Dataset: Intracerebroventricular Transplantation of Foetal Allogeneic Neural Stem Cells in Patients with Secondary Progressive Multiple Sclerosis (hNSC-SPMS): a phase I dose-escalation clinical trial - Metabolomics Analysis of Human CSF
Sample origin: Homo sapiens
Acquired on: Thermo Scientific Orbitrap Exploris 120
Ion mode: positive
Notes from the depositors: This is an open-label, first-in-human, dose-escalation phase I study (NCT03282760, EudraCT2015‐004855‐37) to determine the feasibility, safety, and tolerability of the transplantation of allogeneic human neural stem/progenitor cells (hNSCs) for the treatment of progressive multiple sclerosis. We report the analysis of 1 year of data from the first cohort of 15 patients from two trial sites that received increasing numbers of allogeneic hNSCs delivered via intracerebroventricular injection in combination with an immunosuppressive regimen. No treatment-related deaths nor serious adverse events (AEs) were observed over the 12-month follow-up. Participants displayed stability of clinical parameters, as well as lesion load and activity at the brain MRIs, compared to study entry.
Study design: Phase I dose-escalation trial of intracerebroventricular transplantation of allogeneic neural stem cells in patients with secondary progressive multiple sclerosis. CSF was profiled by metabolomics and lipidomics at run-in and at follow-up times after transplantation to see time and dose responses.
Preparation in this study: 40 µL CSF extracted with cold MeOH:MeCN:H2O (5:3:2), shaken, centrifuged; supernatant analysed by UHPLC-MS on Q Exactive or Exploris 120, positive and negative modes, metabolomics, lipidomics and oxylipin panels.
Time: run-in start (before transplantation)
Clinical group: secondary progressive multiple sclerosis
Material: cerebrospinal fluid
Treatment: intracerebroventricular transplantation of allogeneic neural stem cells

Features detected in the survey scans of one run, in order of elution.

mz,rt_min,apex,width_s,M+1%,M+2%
105.0425,3.79,9.9e4,3,-,-
114.0735,3.79,9.7e4,1,-,-
360.3191,3.79,9.1e4,1,-,-
566.1761,3.79,8.0e4,2,-,-
766.5729,3.79,7.3e4,2,-,-
668.1782,3.79,7.0e4,1,-,-
818.6033,3.79,5.1e4,2,-,-
559.0744,3.79,7.7e5,1,43,-
649.1247,3.79,7.0e5,1,54,43
105.9538,3.79,5.5e5,2,-,-
216.0193,3.79,3.1e5,1,-,-
213.1417,3.79,2.5e5,1,-,-
165.1135,3.79,2.4e5,1,-,-
147.9773,3.79,2.0e5,1,-,-
611.1976,3.79,2.0e5,2,-,-
289.1772,3.79,1.5e5,1,-,-
688.1621,3.79,1.3e5,1,-,-
253.2163,3.79,1.3e5,1,-,-
194.1176,3.79,1.3e5,1,-,-
297.2425,3.79,9.5e4,1,-,-
283.2632,3.79,8.6e4,1,-,-
355.8763,3.80,6.4e5,1,-,-
314.8498,3.80,5.2e5,1,-,-
168.9194,3.80,4.8e5,1,-,-
230.1400,3.80,4.5e5,1,-,-
156.9892,3.80,4.0e5,4,-,-
145.9792,3.80,3.9e5,1,-,-
130.1591,3.80,2.8e5,3,-,-
354.9321,3.80,2.8e5,4,-,-
153.1386,3.80,1.8e5,1,-,-
575.1057,3.80,1.6e5,1,-,-
332.9111,3.80,5.8e5,1,-,-
407.0662,3.80,2.9e5,3,-,-
83.0374,3.80,1.9e5,1,-,-
142.9591,3.81,7.9e5,2,-,-
326.9204,3.81,7.5e5,1,-,-
271.9165,3.81,7.4e5,2,-,-
142.9912,3.81,7.2e5,2,-,-
420.2657,3.81,7.0e5,2,-,-
133.5300,3.81,6.4e5,1,-,-
130.0350,3.81,6.3e5,2,-,-
118.0294,3.81,6.2e5,1,-,-
117.9596,3.81,6.2e5,3,-,-
95.0440,3.81,6.0e5,2,-,-
139.0410,3.81,5.7e5,1,-,-
203.0218,3.81,5.4e5,2,-,-
246.8621,3.81,5.4e5,1,-,-
157.9739,3.81,5.3e5,3,-,-
307.8999,3.81,5.2e5,1,-,-
183.9822,3.81,5.0e5,3,-,-
304.9026,3.81,4.9e5,1,-,-
92.5035,3.81,4.6e5,2,-,-
359.8189,3.81,4.6e5,1,-,-
291.8848,3.81,4.1e5,2,-,-
120.5257,3.81,4.1e5,3,-,-
228.0075,3.81,4.0e5,2,-,-
406.7582,3.81,4.0e5,3,-,-
123.0404,3.81,3.7e5,1,-,-
187.9812,3.81,3.7e5,1,-,-
69.9937,3.81,3.6e5,1,-,-
175.4918,3.81,3.6e5,3,-,-
68.4951,3.81,3.1e5,2,-,-
419.7660,3.81,2.9e5,3,-,-
78.9990,3.81,2.8e5,2,-,-
409.8201,3.81,2.8e5,2,-,-
211.0106,3.81,2.8e5,2,-,-
408.0659,3.81,2.7e5,2,-,-
83.5359,3.81,2.6e5,2,-,-
224.9885,3.81,2.5e5,9,-,-
114.5585,3.81,2.4e5,3,-,-
506.3614,3.81,1.9e5,1,-,-
434.3062,3.81,7.7e5,3,65,-
101.5090,3.81,7.1e5,3,-,-
407.2576,3.81,6.8e5,1,-,-
226.0121,3.81,6.6e5,2,-,-
420.2900,3.81,6.4e5,3,-,-
428.2691,3.81,6.0e5,3,-,-
145.9544,3.81,5.6e5,2,-,-
185.9969,3.81,5.2e5,2,-,-
125.5356,3.81,4.8e5,2,-,-
120.0256,3.81,4.6e5,2,-,-
108.0231,3.81,4.3e5,7,-,-
143.9809,3.81,4.2e5,2,-,-
204.0202,3.81,4.0e5,1,-,-
412.7772,3.81,3.7e5,2,-,-
161.9952,3.81,3.5e5,2,-,-
335.9127,3.81,3.5e5,1,-,-
213.9462,3.81,3.3e5,3,-,-
399.7582,3.81,3.3e5,3,-,-
100.9320,3.81,3.2e5,3,-,-
413.2796,3.81,3.2e5,2,75,-
157.9885,3.81,3.1e5,2,-,-
143.9968,3.81,3.0e5,2,-,-
92.0064,3.81,2.7e5,4,-,-
77.5004,3.81,2.6e5,2,-,-
208.0152,3.81,2.6e5,2,-,-
113.5280,3.81,2.6e5,2,-,-
129.9790,3.81,2.5e5,8,-,-
261.4653,3.81,2.3e5,3,-,-
160.9699,3.81,1.9e5,3,-,-
